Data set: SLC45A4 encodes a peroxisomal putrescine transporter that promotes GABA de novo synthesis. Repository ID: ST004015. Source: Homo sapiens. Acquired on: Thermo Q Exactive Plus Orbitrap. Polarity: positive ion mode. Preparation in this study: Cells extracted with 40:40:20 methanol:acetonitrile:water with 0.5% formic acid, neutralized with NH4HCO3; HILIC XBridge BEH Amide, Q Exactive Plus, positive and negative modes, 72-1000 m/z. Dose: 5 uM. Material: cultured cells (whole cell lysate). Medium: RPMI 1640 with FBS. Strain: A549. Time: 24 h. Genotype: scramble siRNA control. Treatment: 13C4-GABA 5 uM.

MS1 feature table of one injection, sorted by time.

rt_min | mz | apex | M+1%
1.37 | 811.662 | 1.2e5 | -
1.37 | 858.549 | 9.9e4 | -
1.37 | 729.588 | 7.2e4 | -
1.37 | 650.438 | 6.3e4 | -
1.37 | 689.558 | 1.2e5 | -
1.37 | 812.543 | 5.6e4 | -
1.37 | 716.686 | 4.7e4 | -
1.38 | 675.542 | 1.9e5 | -
1.38 | 904.588 | 1.8e5 | 52
1.38 | 309.226 | 7.3e4 | -
1.39 | 496.339 | 1.5e5 | -
1.39 | 356.977 | 5.3e4 | -
1.39 | 391.777 | 1.2e5 | -
1.39 | 304.284 | 1.2e5 | -
1.39 | 524.334 | 7.0e4 | -
1.39 | 902.572 | 6.5e4 | -
1.39 | 524.370 | 5.8e4 | -
1.39 | 225.029 | 4.4e4 | -
1.40 | 304.007 | 2.2e5 | -
1.40 | 530.287 | 1.5e5 | 34
1.40 | 464.307 | 8.3e4 | -
1.40 | 263.031 | 6.5e4 | -
1.40 | 522.354 | 5.4e4 | -
1.40 | 230.247 | 4.2e4 | -
1.40 | 207.993 | 3.9e4 | -
1.40 | 316.001 | 1.1e5 | -
1.40 | 362.956 | 7.4e4 | -
1.40 | 219.174 | 6.6e4 | -
1.40 | 244.263 | 5.9e4 | -
1.40 | 356.989 | 5.2e4 | -
1.40 | 286.948 | 4.7e4 | -
1.41 | 478.323 | 1.8e5 | -
1.41 | 183.061 | 1.1e5 | -
1.41 | 371.263 | 8.3e4 | -
1.41 | 762.525 | 5.2e4 | -
1.41 | 250.177 | 4.8e4 | -
1.41 | 381.253 | 4.0e4 | -
1.41 | 284.206 | 8.0e4 | -
1.41 | 331.208 | 4.7e4 | -
1.42 | 223.058 | 2.0e5 | -
